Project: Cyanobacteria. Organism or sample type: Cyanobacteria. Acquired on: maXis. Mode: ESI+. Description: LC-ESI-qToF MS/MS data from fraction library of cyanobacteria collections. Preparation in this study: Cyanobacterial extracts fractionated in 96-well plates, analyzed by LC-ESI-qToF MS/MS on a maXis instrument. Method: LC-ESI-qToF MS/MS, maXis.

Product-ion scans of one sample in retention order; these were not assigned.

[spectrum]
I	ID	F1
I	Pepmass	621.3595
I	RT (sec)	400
idx	m/z	relative abundance
1	409.220	388
2	410.223	86
3	471.219	69
4	559.361	842
5	560.362	294
6	577.370	156
7	578.374	68
8	618.392	118
9	619.351	66
10	621.361	999

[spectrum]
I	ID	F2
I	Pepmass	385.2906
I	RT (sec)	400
idx	m/z	relative abundance
1	176.081	139
2	217.079	106
3	253.098	57
4	257.113	90
5	283.083	66
6	283.164	57
7	297.278	77
8	309.191	63
9	325.214	161
10	385.293	999

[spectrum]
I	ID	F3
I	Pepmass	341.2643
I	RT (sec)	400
idx	m/z	relative abundance
1	99.046	68
2	126.060	42
3	155.037	56
4	229.075	54
5	244.095	136
6	253.099	257
7	321.181	48
8	339.189	50
9	339.221	50
10	341.266	999

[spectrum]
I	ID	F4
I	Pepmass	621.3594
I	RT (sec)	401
idx	m/z	relative abundance
1	409.219	318
2	410.221	109
3	471.222	54
4	559.361	875
5	560.363	255
6	561.367	57
7	577.370	110
8	618.396	54
9	619.359	96
10	621.362	999

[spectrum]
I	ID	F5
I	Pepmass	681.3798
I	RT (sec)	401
idx	m/z	relative abundance
1	251.125	37
2	279.156	50
3	303.163	16
4	374.268	12
5	425.215	301
6	426.216	127
7	507.292	123
8	508.296	37
9	509.275	38
10	681.382	999

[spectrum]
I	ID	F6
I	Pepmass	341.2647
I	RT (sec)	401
idx	m/z	relative abundance
1	151.146	115
2	197.054	116
3	213.096	110
4	222.095	103
5	244.093	322
6	253.100	411
7	255.091	115
8	303.157	127
9	339.246	134
10	341.267	999

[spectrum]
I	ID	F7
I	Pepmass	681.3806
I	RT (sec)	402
idx	m/z	relative abundance
1	215.089	8
2	251.125	32
3	252.129	8
4	279.157	34
5	425.215	193
6	426.217	41
7	507.294	59
8	508.293	17
9	509.288	12
10	681.384	999

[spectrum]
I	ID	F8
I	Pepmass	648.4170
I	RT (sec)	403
idx	m/z	relative abundance
1	197.080	75
2	248.125	96
3	267.121	90
4	294.169	81
5	349.173	149
6	362.196	119
7	363.201	91
8	376.215	84
9	408.240	204
10	648.421	999

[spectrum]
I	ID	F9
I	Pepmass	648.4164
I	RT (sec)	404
idx	m/z	relative abundance
1	224.163	45
2	248.126	81
3	267.122	61
4	349.685	40
5	350.173	40
6	362.193	152
7	363.197	59
8	408.232	67
9	521.325	62
10	648.419	999

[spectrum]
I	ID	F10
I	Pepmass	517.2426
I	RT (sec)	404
idx	m/z	relative abundance
1	262.058	85
2	328.177	90
3	336.094	198
4	388.246	304
5	431.173	140
6	431.235	91
7	480.072	111
8	515.216	118
9	515.341	477
10	517.247	999

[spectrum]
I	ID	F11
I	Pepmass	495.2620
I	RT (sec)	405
idx	m/z	relative abundance
1	97.064	147
2	127.033	100
3	195.098	89
4	212.087	314
5	255.214	82
6	268.111	141
7	353.845	84
8	381.314	127
9	467.265	310
10	495.265	999

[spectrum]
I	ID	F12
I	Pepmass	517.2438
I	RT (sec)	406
idx	m/z	relative abundance
1	142.123	105
2	216.060	103
3	242.921	103
4	321.180	105
5	336.094	161
6	388.243	275
7	389.242	196
8	436.283	103
9	515.344	332
10	517.245	999

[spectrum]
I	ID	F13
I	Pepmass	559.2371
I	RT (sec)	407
idx	m/z	relative abundance
1	276.195	298
2	385.275	160
3	388.247	519
4	403.294	195
5	430.241	160
6	442.246	151
7	457.259	160
8	515.250	393
9	516.246	235
10	559.237	999

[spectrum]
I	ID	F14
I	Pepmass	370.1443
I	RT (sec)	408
idx	m/z	relative abundance
1	97.065	110
2	122.096	168
3	224.067	110
4	234.987	112
5	334.169	184
6	335.174	182
7	338.185	212
8	346.967	112
9	368.282	116
10	370.148	999

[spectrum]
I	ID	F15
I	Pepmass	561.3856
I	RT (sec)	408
idx	m/z	relative abundance
1	276.193	523
2	288.923	115
3	337.323	100
4	388.246	459
5	389.251	237
6	403.290	135
7	426.249	100
8	434.776	108
9	559.242	411
10	561.389	999

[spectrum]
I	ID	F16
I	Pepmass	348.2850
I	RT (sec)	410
idx	m/z	relative abundance
1	226.178	71
2	244.102	62
3	252.212	62
4	265.231	58
5	267.196	114
6	270.312	77
7	308.148	82
8	336.172	57
9	346.242	80
10	348.287	999

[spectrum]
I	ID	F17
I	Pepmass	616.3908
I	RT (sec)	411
idx	m/z	relative abundance
1	224.168	103
2	262.139	370
3	263.143	44
4	278.096	44
5	349.173	49
6	366.006	44
7	376.209	401
8	377.212	73
9	393.259	46
10	616.392	999

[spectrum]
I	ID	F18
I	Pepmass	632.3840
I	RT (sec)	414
idx	m/z	relative abundance
1	210.147	155
2	239.087	206
3	255.082	223
4	368.164	268
5	369.166	142
6	383.187	138
7	423.110	162
8	495.254	138
9	630.369	540
10	632.389	999

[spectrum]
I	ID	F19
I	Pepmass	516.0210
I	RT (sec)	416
idx	m/z	relative abundance
1	331.169	94
2	397.034	94
3	478.051	639
4	479.054	196
5	480.043	999
6	481.048	194
7	482.042	230
8	482.442	110
9	484.066	124
10	516.019	223

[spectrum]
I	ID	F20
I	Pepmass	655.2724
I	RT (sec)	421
idx	m/z	relative abundance
1	521.229	144
2	549.209	148
3	567.260	112
4	577.244	469
5	578.253	110
6	579.237	110
7	606.238	144
8	637.260	134
9	653.401	129
10	655.272	999

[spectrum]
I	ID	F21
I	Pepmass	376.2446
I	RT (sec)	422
idx	m/z	relative abundance
1	186.160	50
2	204.095	34
3	207.103	53
4	226.111	45
5	292.081	40
6	362.297	37
7	374.135	43
8	374.241	41
9	374.265	44
10	376.247	999

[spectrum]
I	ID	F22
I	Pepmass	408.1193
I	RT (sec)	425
idx	m/z	relative abundance
1	198.062	27
2	334.170	46
3	336.166	46
4	370.147	125
5	371.155	71
6	372.143	187
7	374.139	64
8	406.124	519
9	406.209	29
10	408.121	999

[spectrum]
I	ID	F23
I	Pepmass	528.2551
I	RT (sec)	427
idx	m/z	relative abundance
1	205.122	165
2	206.122	125
3	412.259	129
4	413.254	93
5	428.100	136
6	429.110	93
7	445.174	110
8	487.228	126
9	494.256	142
10	528.256	999

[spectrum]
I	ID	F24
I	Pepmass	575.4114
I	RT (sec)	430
idx	m/z	relative abundance
1	142.114	80
2	188.109	81
3	261.050	94
4	278.026	85
5	279.119	100
6	402.054	130
7	529.213	91
8	547.341	86
9	572.841	83
10	575.412	999

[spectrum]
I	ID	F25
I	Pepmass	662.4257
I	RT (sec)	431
idx	m/z	relative abundance
1	161.104	132
2	262.141	141
3	376.212	172
4	383.292	267
5	422.252	157
6	423.267	188
7	430.834	126
8	493.285	163
9	494.317	124
10	662.435	999

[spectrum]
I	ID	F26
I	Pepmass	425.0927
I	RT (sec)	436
idx	m/z	relative abundance
1	149.098	85
2	312.217	83
3	321.127	83
4	387.120	999
5	388.125	129
6	388.973	95
7	389.120	607
8	390.117	134
9	391.126	210
10	425.099	92

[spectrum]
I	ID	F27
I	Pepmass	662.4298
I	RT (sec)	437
idx	m/z	relative abundance
1	210.149	58
2	246.133	36
3	262.143	178
4	308.186	42
5	376.206	147
6	380.205	44
7	422.253	154
8	489.287	89
9	490.308	36
10	662.432	999

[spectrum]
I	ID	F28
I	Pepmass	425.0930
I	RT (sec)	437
idx	m/z	relative abundance
1	149.095	118
2	386.774	93
3	387.120	999
4	388.124	344
5	389.116	842
6	390.112	109
7	390.146	107
8	391.120	118
9	422.309	148
10	425.096	137

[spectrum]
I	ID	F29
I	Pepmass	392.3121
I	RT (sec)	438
idx	m/z	relative abundance
1	220.165	86
2	221.174	319
3	222.183	73
4	236.162	84
5	250.178	150
6	264.194	54
7	290.208	118
8	374.302	240
9	375.309	84
10	392.313	999

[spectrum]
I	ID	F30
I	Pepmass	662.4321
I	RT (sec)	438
idx	m/z	relative abundance
1	210.148	105
2	224.163	75
3	262.141	188
4	263.143	56
5	267.118	76
6	376.208	360
7	377.208	88
8	422.251	175
9	489.288	89
10	662.433	999

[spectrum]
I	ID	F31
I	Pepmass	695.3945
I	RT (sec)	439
idx	m/z	relative abundance
1	265.139	15
2	279.158	80
3	392.308	56
4	393.313	23
5	394.331	21
6	439.231	219
7	440.232	70
8	521.310	27
9	522.295	25
10	695.394	999

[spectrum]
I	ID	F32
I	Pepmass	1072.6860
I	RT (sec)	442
idx	m/z	relative abundance
1	400.283	999
2	401.285	263
3	402.291	65
4	695.397	587
5	696.400	251
6	697.401	78
7	1072.690	89

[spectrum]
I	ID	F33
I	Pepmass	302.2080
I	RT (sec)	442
idx	m/z	relative abundance
1	97.924	63
2	159.119	64
3	161.136	103
4	189.185	82
5	243.928	63
6	246.143	65
7	247.162	83
8	285.228	66
9	300.329	72
10	302.208	999

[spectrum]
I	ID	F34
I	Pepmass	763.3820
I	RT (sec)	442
idx	m/z	relative abundance
1	262.178	110
2	388.247	195
3	389.249	108
4	392.311	166
5	400.282	309
6	401.288	72
7	439.235	153
8	695.397	999
9	696.398	387
10	697.402	145

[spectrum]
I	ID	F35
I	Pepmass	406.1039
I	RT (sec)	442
idx	m/z	relative abundance
1	143.069	41
2	279.152	42
3	368.129	216
4	369.135	78
5	370.128	104
6	371.144	46
7	372.137	59
8	404.108	652
9	404.316	105
10	406.106	999

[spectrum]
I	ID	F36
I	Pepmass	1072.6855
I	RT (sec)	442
idx	m/z	relative abundance
1	378.308	32
2	400.282	999
3	401.285	299
4	402.293	103
5	404.313	47
6	611.770	34
7	695.398	799
8	696.400	331
9	697.401	163
10	1072.692	183

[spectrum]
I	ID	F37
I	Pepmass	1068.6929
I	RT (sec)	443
idx	m/z	relative abundance
1	400.283	756
2	400.348	78
3	401.284	165
4	404.316	86
5	420.275	83
6	695.400	999
7	696.399	602
8	697.404	99
9	698.398	108
10	724.204	66

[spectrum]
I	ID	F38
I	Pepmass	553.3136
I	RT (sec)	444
idx	m/z	relative abundance
1	420.221	78
2	421.244	83
3	435.248	204
4	437.240	93
5	507.286	85
6	523.307	152
7	524.309	142
8	535.302	227
9	536.310	134
10	553.316	999

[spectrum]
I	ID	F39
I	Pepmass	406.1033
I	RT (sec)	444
idx	m/z	relative abundance
1	144.107	94
2	282.150	101
3	282.702	92
4	297.188	105
5	356.185	101
6	358.186	92
7	395.212	112
8	404.107	280
9	404.313	999
10	406.103	356

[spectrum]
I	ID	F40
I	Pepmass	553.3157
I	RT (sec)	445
idx	m/z	relative abundance
1	433.231	130
2	435.250	184
3	436.248	128
4	477.257	124
5	523.300	206
6	524.324	134
7	525.291	202
8	535.306	226
9	536.315	204
10	553.316	999

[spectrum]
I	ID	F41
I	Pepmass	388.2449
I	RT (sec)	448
idx	m/z	relative abundance
1	131.090	106
2	166.127	100
3	267.160	203
4	285.172	121
5	286.178	108
6	303.180	215
7	326.071	128
8	326.192	104
9	345.202	108
10	388.246	999

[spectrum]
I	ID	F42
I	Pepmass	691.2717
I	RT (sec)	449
idx	m/z	relative abundance
1	265.137	139
2	279.157	182
3	395.234	95
4	439.231	999
5	440.230	152
6	521.306	161
7	557.208	116
8	688.255	240
9	689.267	129
10	691.272	297

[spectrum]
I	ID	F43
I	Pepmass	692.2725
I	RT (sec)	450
idx	m/z	relative abundance
1	265.139	210
2	279.157	460
3	439.230	999
4	440.237	183
5	521.314	226
6	617.231	111
7	627.263	141
8	673.253	114
9	688.261	211
10	689.253	133

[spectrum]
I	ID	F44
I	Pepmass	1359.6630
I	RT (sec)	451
idx	m/z	relative abundance
1	232.902	79
2	424.061	84
3	620.390	90
4	685.252	107
5	687.256	125
6	695.396	999
7	696.405	251
8	697.396	80
9	757.479	94
10	1100.532	87

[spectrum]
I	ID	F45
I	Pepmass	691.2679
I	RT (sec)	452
idx	m/z	relative abundance
1	279.150	354
2	326.071	266
3	439.226	999
4	518.237	325
5	605.326	438
6	625.250	802
7	626.258	586
8	627.266	684
9	687.246	630
10	688.254	600

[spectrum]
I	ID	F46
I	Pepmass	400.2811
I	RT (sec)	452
idx	m/z	relative abundance
1	261.102	35
2	265.075	37
3	340.253	34
4	342.706	43
5	343.115	37
6	352.853	34
7	360.196	40
8	397.293	58
9	398.266	196
10	400.281	999

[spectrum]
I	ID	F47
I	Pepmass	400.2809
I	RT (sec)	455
idx	m/z	relative abundance
1	45.037	43
2	182.042	39
3	203.104	37
4	267.176	36
5	299.350	41
6	311.292	74
7	315.167	37
8	319.222	43
9	398.263	152
10	400.282	999

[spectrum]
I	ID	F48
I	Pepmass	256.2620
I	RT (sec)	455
idx	m/z	relative abundance
1	121.098	34
2	136.093	37
3	149.136	36
4	150.159	52
5	189.125	36
6	195.923	36
7	204.824	34
8	222.244	34
9	238.094	35
10	256.262	999

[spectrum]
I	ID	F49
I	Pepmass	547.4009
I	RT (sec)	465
idx	m/z	relative abundance
1	293.179	835
2	294.183	166
3	295.174	60
4	311.188	999
5	312.192	160
6	313.186	87
7	329.203	438
8	330.203	73
9	545.408	47
10	547.402	216

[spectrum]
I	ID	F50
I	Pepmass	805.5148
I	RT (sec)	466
idx	m/z	relative abundance
1	293.179	382
2	294.180	275
3	311.189	778
4	312.193	281
5	420.236	184
6	547.336	999
7	547.402	483
8	548.336	270
9	548.407	262
10	805.522	178

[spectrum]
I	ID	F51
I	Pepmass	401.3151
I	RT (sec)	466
idx	m/z	relative abundance
1	150.132	185
2	219.206	230
3	293.182	344
4	294.188	242
5	300.204	227
6	311.189	999
7	319.272	173
8	329.197	287
9	361.162	242
10	399.278	179

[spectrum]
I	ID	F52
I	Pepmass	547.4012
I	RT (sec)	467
idx	m/z	relative abundance
1	293.177	799
2	293.240	54
3	294.181	158
4	311.190	999
5	312.193	288
6	329.200	372
7	330.205	88
8	512.274	46
9	545.402	124
10	547.402	221

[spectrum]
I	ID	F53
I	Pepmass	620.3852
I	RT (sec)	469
idx	m/z	relative abundance
1	224.168	128
2	237.071	155
3	239.089	324
4	240.087	99
5	277.184	104
6	366.192	171
7	367.207	94
8	479.268	155
9	618.372	496
10	620.386	999

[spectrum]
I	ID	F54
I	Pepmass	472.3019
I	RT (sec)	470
idx	m/z	relative abundance
1	97.063	82
2	144.081	136
3	184.099	105
4	205.212	90
5	263.994	100
6	292.898	80
7	329.202	111
8	441.261	94
9	469.302	92
10	472.302	999

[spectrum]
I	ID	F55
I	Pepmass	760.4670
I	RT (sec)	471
idx	m/z	relative abundance
1	154.081	58
2	264.154	61
3	368.180	61
4	378.193	67
5	618.372	999
6	619.377	431
7	620.375	108
8	666.963	76
9	758.460	82
10	760.471	723

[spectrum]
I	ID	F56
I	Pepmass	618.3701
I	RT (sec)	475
idx	m/z	relative abundance
1	142.125	95
2	224.166	135
3	237.074	286
4	239.088	422
5	240.093	86
6	337.213	77
7	355.258	75
8	364.171	95
9	366.186	165
10	618.372	999

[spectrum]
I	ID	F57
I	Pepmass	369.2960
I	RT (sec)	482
idx	m/z	relative abundance
1	168.886	84
2	297.131	61
3	299.191	66
4	301.141	77
5	302.922	62
6	306.152	61
7	317.206	63
8	324.227	66
9	367.226	153
10	369.298	999

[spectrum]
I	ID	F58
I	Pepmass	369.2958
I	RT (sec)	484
idx	m/z	relative abundance
1	83.019	76
2	122.103	70
3	243.841	68
4	253.846	70
5	299.189	98
6	315.337	70
7	319.212	78
8	367.225	71
9	367.288	95
10	369.297	999

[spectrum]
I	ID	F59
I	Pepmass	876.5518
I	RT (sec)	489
idx	m/z	relative abundance
1	246.103	76
2	378.186	70
3	476.295	59
4	505.295	65
5	606.370	116
6	618.373	999
7	619.375	263
8	620.373	93
9	634.371	109
10	876.555	859

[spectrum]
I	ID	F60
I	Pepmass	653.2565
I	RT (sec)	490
idx	m/z	relative abundance
1	522.258	81
2	549.245	123
3	550.272	87
4	551.242	103
5	564.238	120
6	565.240	90
7	566.255	494
8	567.255	218
9	651.238	195
10	653.263	999

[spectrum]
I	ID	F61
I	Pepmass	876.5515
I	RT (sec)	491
idx	m/z	relative abundance
1	224.161	65
2	378.189	88
3	606.372	68
4	618.371	999
5	619.372	175
6	620.379	103
7	621.375	67
8	634.365	74
9	635.373	132
10	876.552	639

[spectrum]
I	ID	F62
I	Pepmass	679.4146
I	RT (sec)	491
idx	m/z	relative abundance
1	401.223	96
2	549.252	103
3	550.251	196
4	551.268	66
5	675.241	67
6	676.246	61
7	676.432	67
8	677.249	69
9	677.442	57
10	679.418	999

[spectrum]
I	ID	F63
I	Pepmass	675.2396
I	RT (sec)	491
idx	m/z	relative abundance
1	199.125	116
2	226.954	148
3	267.124	182
4	458.927	106
5	491.240	157
6	521.261	104
7	549.250	999
8	550.253	427
9	551.255	108
10	675.245	567

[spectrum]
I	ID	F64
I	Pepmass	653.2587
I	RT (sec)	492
idx	m/z	relative abundance
1	507.205	44
2	508.210	33
3	517.223	33
4	522.262	30
5	549.249	59
6	566.252	295
7	567.254	121
8	607.252	29
9	651.241	35
10	653.261	999

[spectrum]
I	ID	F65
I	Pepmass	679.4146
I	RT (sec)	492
idx	m/z	relative abundance
1	232.140	61
2	269.122	59
3	379.250	59
4	549.235	76
5	550.251	146
6	551.242	82
7	676.251	150
8	677.249	64
9	677.437	68
10	679.416	999

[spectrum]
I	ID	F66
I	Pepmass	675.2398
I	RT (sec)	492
idx	m/z	relative abundance
1	398.308	116
2	529.353	144
3	529.433	122
4	530.363	176
5	549.249	999
6	550.256	178
7	671.280	241
8	672.300	150
9	672.934	120
10	675.244	539

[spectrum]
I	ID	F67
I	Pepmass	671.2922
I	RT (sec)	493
idx	m/z	relative abundance
1	165.130	214
2	529.347	635
3	530.356	232
4	549.248	291
5	609.275	248
6	610.268	139
7	611.263	226
8	612.266	179
9	669.298	999
10	671.292	724

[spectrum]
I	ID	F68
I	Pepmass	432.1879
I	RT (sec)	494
idx	m/z	relative abundance
1	182.062	139
2	205.089	134
3	226.949	227
4	236.111	120
5	338.171	129
6	360.237	149
7	396.209	994
8	397.212	244
9	398.207	335
10	432.187	999

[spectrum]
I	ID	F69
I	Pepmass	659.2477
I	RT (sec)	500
idx	m/z	relative abundance
1	335.217	156
2	351.199	205
3	513.192	153
4	561.323	141
5	599.219	249
6	600.224	166
7	601.232	176
8	627.232	92
9	656.238	96
10	659.246	999

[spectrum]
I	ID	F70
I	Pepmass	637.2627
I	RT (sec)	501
idx	m/z	relative abundance
1	335.219	234
2	490.233	88
3	504.214	114
4	517.218	97
5	518.225	137
6	549.246	119
7	577.243	196
8	578.244	87
9	619.261	80
10	637.266	999

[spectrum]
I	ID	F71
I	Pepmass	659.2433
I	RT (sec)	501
idx	m/z	relative abundance
1	446.261	110
2	464.272	98
3	513.190	94
4	561.320	125
5	599.225	154
6	600.234	93
7	618.229	87
8	627.222	95
9	641.253	98
10	659.248	999

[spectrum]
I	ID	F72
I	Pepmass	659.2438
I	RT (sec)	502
idx	m/z	relative abundance
1	142.127	77
2	257.196	70
3	267.120	70
4	335.217	99
5	524.851	72
6	599.226	91
7	618.204	84
8	656.238	95
9	657.233	72
10	659.246	999

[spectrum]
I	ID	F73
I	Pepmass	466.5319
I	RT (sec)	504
idx	m/z	relative abundance
1	196.022	107
2	281.689	90
3	310.826	90
4	339.277	104
5	344.152	92
6	355.228	109
7	405.743	94
8	410.769	132
9	423.232	132
10	466.533	999

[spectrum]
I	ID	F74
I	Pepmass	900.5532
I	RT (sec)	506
idx	m/z	relative abundance
1	206.125	98
2	419.296	101
3	467.287	98
4	516.259	105
5	602.115	103
6	618.372	999
7	619.376	309
8	620.366	158
9	838.678	101
10	900.552	163

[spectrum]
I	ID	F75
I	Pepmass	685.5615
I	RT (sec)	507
idx	m/z	relative abundance
1	96.054	82
2	277.147	84
3	303.164	91
4	351.205	84
5	354.276	999
6	355.282	404
7	394.852	86
8	490.187	114
9	553.252	82
10	578.121	81

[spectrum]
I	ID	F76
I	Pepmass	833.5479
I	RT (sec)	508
idx	m/z	relative abundance
1	223.168	86
2	292.187	101
3	419.286	203
4	420.236	284
5	481.296	83
6	547.334	999
7	548.334	349
8	549.345	109
9	702.857	92
10	833.546	368

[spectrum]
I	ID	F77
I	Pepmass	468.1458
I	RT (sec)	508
idx	m/z	relative abundance
1	182.062	217
2	354.277	189
3	394.197	484
4	396.194	261
5	430.176	210
6	432.171	205
7	433.180	230
8	466.150	590
9	466.534	999
10	468.148	733

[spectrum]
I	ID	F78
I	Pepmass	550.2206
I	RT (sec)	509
idx	m/z	relative abundance
1	396.265	458
2	398.264	199
3	432.243	999
4	433.248	217
5	434.242	887
6	514.246	786
7	515.251	340
8	516.243	539
9	518.243	197
10	550.224	797

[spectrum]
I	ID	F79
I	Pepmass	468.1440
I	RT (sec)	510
idx	m/z	relative abundance
1	141.072	69
2	210.099	68
3	288.940	76
4	394.198	176
5	396.196	125
6	430.171	77
7	431.175	90
8	432.174	68
9	466.153	257
10	466.533	999

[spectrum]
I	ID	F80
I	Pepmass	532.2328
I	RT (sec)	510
idx	m/z	relative abundance
1	396.271	546
2	432.245	377
3	434.242	999
4	461.231	237
5	462.237	210
6	470.217	743
7	472.214	518
8	498.209	207
9	530.235	692
10	532.226	282

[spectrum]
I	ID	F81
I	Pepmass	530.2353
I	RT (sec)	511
idx	m/z	relative abundance
1	396.265	601
2	432.243	813
3	434.241	992
4	468.217	999
5	470.216	932
6	471.224	552
7	472.213	697
8	498.209	432
9	528.240	897
10	530.239	480

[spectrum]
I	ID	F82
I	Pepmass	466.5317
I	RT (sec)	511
idx	m/z	relative abundance
1	242.296	85
2	270.973	81
3	288.917	97
4	333.292	87
5	336.150	83
6	354.283	97
7	397.193	88
8	430.170	128
9	464.363	97
10	466.533	999

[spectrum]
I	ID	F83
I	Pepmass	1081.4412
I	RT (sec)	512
idx	m/z	relative abundance
1	434.236	511
2	514.246	962
3	515.253	542
4	516.243	702
5	517.246	373
6	518.243	414
7	550.222	915
8	551.225	408
9	552.219	999
10	554.218	817

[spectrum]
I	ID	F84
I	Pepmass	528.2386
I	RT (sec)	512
idx	m/z	relative abundance
1	396.267	666
2	432.244	999
3	434.239	314
4	460.236	392
5	462.231	386
6	468.218	939
7	470.217	914
8	496.224	359
9	498.213	414
10	528.246	568

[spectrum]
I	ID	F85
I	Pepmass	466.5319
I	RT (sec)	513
idx	m/z	relative abundance
1	145.004	67
2	184.026	65
3	263.135	65
4	264.140	70
5	326.025	62
6	359.170	65
7	394.200	119
8	430.166	65
9	433.180	68
10	466.535	999

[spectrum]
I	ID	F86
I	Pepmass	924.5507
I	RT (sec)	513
idx	m/z	relative abundance
1	169.106	82
2	397.280	81
3	516.241	102
4	618.372	477
5	619.381	246
6	678.000	91
7	789.991	118
8	922.008	999
9	923.012	531
10	924.551	165

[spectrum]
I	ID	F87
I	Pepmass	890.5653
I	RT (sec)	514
idx	m/z	relative abundance
1	377.234	96
2	392.205	95
3	395.250	144
4	505.299	119
5	618.370	329
6	619.367	109
7	632.385	999
8	633.392	307
9	634.398	96
10	890.570	571

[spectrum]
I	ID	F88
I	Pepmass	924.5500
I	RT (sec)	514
idx	m/z	relative abundance
1	224.165	106
2	264.127	93
3	432.238	71
4	552.209	69
5	618.372	289
6	619.387	182
7	789.998	86
8	791.027	69
9	922.006	999
10	923.021	345

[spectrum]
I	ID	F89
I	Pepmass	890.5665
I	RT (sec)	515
idx	m/z	relative abundance
1	392.201	74
2	425.284	51
3	519.300	118
4	604.350	43
5	618.369	188
6	619.371	101
7	632.387	999
8	633.390	420
9	634.396	106
10	890.570	760

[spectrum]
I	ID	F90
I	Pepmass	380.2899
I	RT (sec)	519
idx	m/z	relative abundance
1	219.092	42
2	289.261	44
3	295.195	114
4	306.852	45
5	313.206	87
6	331.220	144
7	332.206	48
8	337.172	45
9	338.324	45
10	380.291	999

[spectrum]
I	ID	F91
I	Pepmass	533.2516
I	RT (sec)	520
idx	m/z	relative abundance
1	398.263	71
2	470.216	69
3	472.228	68
4	487.253	77
5	498.220	85
6	500.221	175
7	505.256	83
8	515.243	542
9	516.246	283
10	533.254	999

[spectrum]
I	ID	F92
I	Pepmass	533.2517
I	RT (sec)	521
idx	m/z	relative abundance
1	470.211	108
2	471.177	77
3	475.247	79
4	500.221	129
5	501.231	83
6	505.271	119
7	515.243	454
8	516.250	228
9	517.245	74
10	533.254	999

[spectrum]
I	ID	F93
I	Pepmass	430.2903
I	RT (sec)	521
idx	m/z	relative abundance
1	170.086	68
2	185.048	77
3	202.088	81
4	226.952	117
5	346.668	60
6	358.394	56
7	395.062	56
8	427.333	76
9	428.351	102
10	430.292	999

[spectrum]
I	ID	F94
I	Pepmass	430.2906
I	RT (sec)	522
idx	m/z	relative abundance
1	222.117	59
2	226.951	158
3	333.710	59
4	350.752	47
5	357.057	49
6	376.261	48
7	386.294	52
8	427.312	67
9	427.342	72
10	430.293	999

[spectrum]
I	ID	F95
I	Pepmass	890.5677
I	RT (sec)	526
idx	m/z	relative abundance
1	210.149	75
2	491.270	84
3	604.357	999
4	605.358	286
5	606.361	114
6	618.369	310
7	632.385	177
8	634.400	106
9	888.592	386
10	890.571	708

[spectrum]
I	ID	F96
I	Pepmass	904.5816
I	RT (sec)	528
idx	m/z	relative abundance
1	246.111	73
2	378.185	93
3	395.245	72
4	618.374	801
5	619.376	321
6	620.378	146
7	634.358	160
8	690.402	90
9	902.573	170
10	904.589	999

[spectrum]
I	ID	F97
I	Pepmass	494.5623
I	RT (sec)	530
idx	m/z	relative abundance
1	146.037	66
2	162.112	100
3	215.081	74
4	242.282	73
5	266.136	103
6	288.925	84
7	313.234	66
8	362.895	76
9	398.304	76
10	494.564	999

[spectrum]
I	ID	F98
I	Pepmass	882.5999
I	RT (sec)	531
idx	m/z	relative abundance
1	98.999	80
2	224.164	554
3	225.172	88
4	246.142	92
5	264.118	90
6	378.193	101
7	505.290	98
8	618.371	999
9	619.376	121
10	864.596	118

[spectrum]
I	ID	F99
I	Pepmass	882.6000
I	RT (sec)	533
idx	m/z	relative abundance
1	210.119	44
2	224.165	122
3	246.112	44
4	330.207	39
5	377.201	57
6	378.191	70
7	395.251	92
8	618.372	999
9	619.380	78
10	723.483	46

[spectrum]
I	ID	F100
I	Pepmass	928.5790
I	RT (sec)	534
idx	m/z	relative abundance
1	224.163	303
2	301.206	143
3	378.191	244
4	459.328	98
5	505.299	149
6	618.373	999
7	619.372	377
8	620.379	143
9	926.568	107
10	928.590	465

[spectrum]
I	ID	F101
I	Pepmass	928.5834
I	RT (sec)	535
idx	m/z	relative abundance
1	264.154	108
2	357.117	98
3	378.189	110
4	466.542	121
5	505.324	115
6	600.349	133
7	618.368	999
8	619.371	273
9	925.589	112
10	928.582	218

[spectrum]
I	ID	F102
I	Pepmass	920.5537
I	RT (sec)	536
idx	m/z	relative abundance
1	210.145	311
2	264.117	335
3	441.249	417
4	589.847	306
5	634.350	999
6	635.343	570
7	636.346	423
8	677.953	394
9	917.593	417
10	920.566	417

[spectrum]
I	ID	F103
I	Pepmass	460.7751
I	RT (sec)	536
idx	m/z	relative abundance
1	162.111	268
2	263.136	262
3	317.672	941
4	318.173	334
5	326.680	286
6	364.320	528
7	400.299	999
8	401.300	413
9	402.297	339
10	428.289	344

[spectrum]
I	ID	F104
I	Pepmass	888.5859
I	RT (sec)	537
idx	m/z	relative abundance
1	224.164	170
2	225.166	99
3	264.153	62
4	282.172	72
5	604.356	137
6	618.372	999
7	619.377	418
8	620.376	82
9	886.571	113
10	888.587	339

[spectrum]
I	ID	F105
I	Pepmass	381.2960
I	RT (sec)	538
idx	m/z	relative abundance
1	77.973	47
2	163.109	48
3	264.053	50
4	315.227	45
5	337.688	48
6	359.253	57
7	372.082	50
8	378.789	84
9	379.289	49
10	381.297	999

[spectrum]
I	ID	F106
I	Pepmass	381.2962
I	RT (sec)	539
idx	m/z	relative abundance
1	101.011	30
2	109.101	160
3	110.104	43
4	118.998	34
5	270.181	34
6	330.834	38
7	365.346	33
8	378.788	34
9	379.284	53
10	381.297	999

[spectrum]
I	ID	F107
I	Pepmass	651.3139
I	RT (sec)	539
idx	m/z	relative abundance
1	461.767	102
2	517.261	119
3	561.282	425
4	562.281	300
5	573.291	105
6	589.277	448
7	590.284	216
8	591.288	267
9	601.275	120
10	651.318	999

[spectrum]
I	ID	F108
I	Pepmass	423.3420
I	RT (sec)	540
idx	m/z	relative abundance
1	140.968	104
2	220.958	86
3	224.189	70
4	234.908	70
5	272.101	64
6	290.929	66
7	313.194	69
8	365.177	106
9	420.997	72
10	423.344	999

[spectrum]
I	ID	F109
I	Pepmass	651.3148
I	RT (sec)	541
idx	m/z	relative abundance
1	226.947	109
2	517.272	88
3	561.282	183
4	562.289	94
5	576.274	80
6	587.499	82
7	589.281	338
8	591.294	81
9	649.435	70
10	651.316	999

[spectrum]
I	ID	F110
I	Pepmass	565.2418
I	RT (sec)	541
idx	m/z	relative abundance
1	175.108	88
2	226.955	122
3	299.068	114
4	430.911	135
5	452.218	132
6	458.173	95
7	493.237	98
8	503.247	199
9	504.236	85
10	565.244	999

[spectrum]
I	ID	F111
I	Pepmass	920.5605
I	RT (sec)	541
idx	m/z	relative abundance
1	216.924	271
2	226.948	433
3	351.125	312
4	453.971	266
5	510.950	277
6	511.760	271
7	618.376	456
8	632.376	399
9	634.342	999
10	788.526	277

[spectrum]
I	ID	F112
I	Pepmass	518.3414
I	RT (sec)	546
idx	m/z	relative abundance
1	398.282	551
2	399.286	194
3	400.273	268
4	401.277	226
5	434.259	472
6	435.260	200
7	436.257	723
8	437.258	191
9	480.281	237
10	516.264	999

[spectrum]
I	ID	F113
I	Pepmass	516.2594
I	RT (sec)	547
idx	m/z	relative abundance
1	398.283	880
2	399.282	154
3	400.278	194
4	434.258	999
5	435.261	253
6	436.255	676
7	437.260	97
8	438.255	123
9	479.347	67
10	516.262	907

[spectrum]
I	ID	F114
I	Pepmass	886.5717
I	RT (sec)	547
idx	m/z	relative abundance
1	224.167	219
2	225.168	91
3	373.238	60
4	505.282	91
5	574.392	64
6	604.351	66
7	618.369	999
8	619.374	444
9	620.382	108
10	886.575	439

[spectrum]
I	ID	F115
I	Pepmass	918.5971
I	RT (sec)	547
idx	m/z	relative abundance
1	226.949	585
2	518.260	356
3	632.389	896
4	633.391	554
5	634.340	333
6	648.376	518
7	677.964	419
8	845.525	400
9	916.577	310
10	918.602	999

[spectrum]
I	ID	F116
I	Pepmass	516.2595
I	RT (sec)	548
idx	m/z	relative abundance
1	398.282	502
2	399.286	135
3	400.277	238
4	434.257	522
5	435.261	106
6	436.255	514
7	437.258	79
8	480.283	148
9	481.289	83
10	516.260	999

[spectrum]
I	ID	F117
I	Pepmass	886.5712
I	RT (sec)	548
idx	m/z	relative abundance
1	224.131	66
2	224.164	250
3	247.105	44
4	373.231	47
5	395.249	46
6	505.282	59
7	618.371	999
8	619.371	380
9	620.371	132
10	886.574	479

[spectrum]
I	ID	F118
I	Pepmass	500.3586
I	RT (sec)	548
idx	m/z	relative abundance
1	162.185	114
2	226.953	98
3	236.096	104
4	320.272	106
5	326.668	118
6	362.930	98
7	497.559	100
8	498.278	258
9	498.354	999
10	500.362	132
